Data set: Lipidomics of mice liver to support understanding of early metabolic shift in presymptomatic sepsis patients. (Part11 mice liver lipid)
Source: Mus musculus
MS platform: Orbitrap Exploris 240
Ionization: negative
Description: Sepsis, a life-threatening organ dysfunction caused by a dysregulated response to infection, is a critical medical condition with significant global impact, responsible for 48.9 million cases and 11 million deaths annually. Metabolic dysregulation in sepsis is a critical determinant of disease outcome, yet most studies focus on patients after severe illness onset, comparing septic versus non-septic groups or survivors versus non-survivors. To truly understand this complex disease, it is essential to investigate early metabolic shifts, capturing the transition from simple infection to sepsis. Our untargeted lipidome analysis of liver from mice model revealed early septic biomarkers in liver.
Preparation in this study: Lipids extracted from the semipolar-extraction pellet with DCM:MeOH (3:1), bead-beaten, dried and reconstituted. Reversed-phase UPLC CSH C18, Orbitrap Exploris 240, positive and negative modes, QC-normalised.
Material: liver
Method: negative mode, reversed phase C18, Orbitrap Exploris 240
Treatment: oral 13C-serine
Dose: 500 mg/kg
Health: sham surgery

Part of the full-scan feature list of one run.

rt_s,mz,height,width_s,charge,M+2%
189,519.186,1.4e5,5,-,-
189,532.182,1.3e5,4,-,-
189,1081.903,1.3e5,3,-,-
189,1005.500,1.2e5,4,-,-
189,517.186,1.2e5,4,-,-
189,452.862,1.2e5,4,-,-
189,353.200,1.2e5,5,-,-
189,456.862,1.1e5,21,-,-
189,337.205,1.1e5,4,-,-
189,612.315,1.1e5,5,-,-
189,627.124,1.1e5,3,-,-
189,529.183,1.1e5,4,-,-
189,514.833,1.1e5,5,-,-
189,394.892,1.0e5,5,-,-
189,639.557,9.9e4,3,-,-
189,693.113,9.8e4,4,-,-
189,665.428,9.7e4,4,1,-
189,516.186,9.6e4,5,-,-
189,615.169,9.6e4,4,-,-
189,625.125,9.4e4,3,-,-
189,453.129,9.1e4,3,-,-
189,201.071,9.1e4,5,-,-
189,777.416,8.9e4,4,-,-
189,524.850,8.9e4,8,3,-
189,738.474,8.8e4,3,-,-
189,537.183,8.7e4,3,-,-
189,479.193,8.5e4,3,-,-
189,397.226,8.2e4,3,-,-
189,518.187,7.8e4,3,-,-
189,319.231,7.8e4,4,-,-
189,349.236,7.7e4,4,-,-
189,503.192,7.7e4,3,-,-
189,531.183,7.6e4,4,-,-
189,411.206,7.5e4,4,-,-
189,521.188,7.5e4,3,1,-
189,514.893,7.5e4,7,-,-
189,254.917,7.4e4,5,-,-
189,362.940,7.4e4,5,-,-
189,328.881,7.3e4,13,-,-
189,1211.610,7.1e4,3,1,-
189,326.904,7.0e4,4,-,-
189,264.874,6.7e4,3,-,-
189,248.900,3.4e5,5,-,-
189,415.115,2.5e5,5,1,106
189,419.110,2.2e5,5,1,-
189,913.388,1.6e5,4,1,-
189,255.233,1.5e5,4,-,-
189,491.359,1.4e5,6,1,-
189,384.874,1.3e5,5,-,-
189,248.960,1.3e5,8,-,-
189,226.966,1.2e5,16,-,-
189,975.360,1.2e5,4,-,-
189,459.128,1.1e5,3,-,-
189,679.472,9.7e4,4,1,-
189,472.176,9.2e4,5,-,-
189,379.179,8.7e4,4,-,-
189,671.124,8.6e4,5,-,-
189,780.520,8.5e4,3,-,-
189,811.572,8.5e4,5,-,-
189,203.074,8.2e4,5,-,-
189,761.100,7.3e4,4,-,-
190,492.194,3.6e5,7,-,-
190,583.139,1.7e5,4,-,-
190,415.228,1.2e5,6,-,-
190,729.455,1.1e5,5,1,-
190,672.098,9.3e4,4,-,-
190,859.569,7.8e4,4,-,-
190,646.426,7.6e4,5,1,-
191,493.206,3.2e5,8,1,-
191,400.147,1.6e5,5,1,36
191,373.045,1.6e5,11,-,-
191,671.097,1.3e5,3,-,-
191,739.109,8.8e4,7,-,-
191,729.492,7.6e4,7,-,-
191,426.171,6.8e4,7,-,-
191,518.142,4.4e5,5,1,96
191,410.176,2.9e5,3,1,-
191,442.090,1.9e5,9,1,103
191,522.136,1.3e5,5,1,-
191,486.159,1.3e5,7,-,-
191,517.277,1.1e5,3,-,-
191,505.172,1.0e5,4,-,-
191,480.170,7.7e4,7,-,-
191,452.118,6.9e4,5,-,-
192,545.272,9.6e4,4,1,-
194,665.137,3.4e5,3,1,-
194,674.128,1.5e5,4,1,37
194,657.137,1.1e5,3,-,-
194,658.139,9.0e4,3,-,-
194,567.088,7.8e4,3,-,-
195,681.096,3.1e5,3,1,44
195,700.021,7.5e4,3,-,-
195,702.019,6.8e4,3,1,-
195,649.131,3.8e5,3,1,-
195,598.130,2.2e5,3,1,37
195,663.995,2.0e5,3,1,-
195,607.137,1.7e5,4,1,33
195,203.087,1.5e5,5,-,-
195,449.079,1.5e5,5,1,-
195,623.109,1.4e5,3,1,89
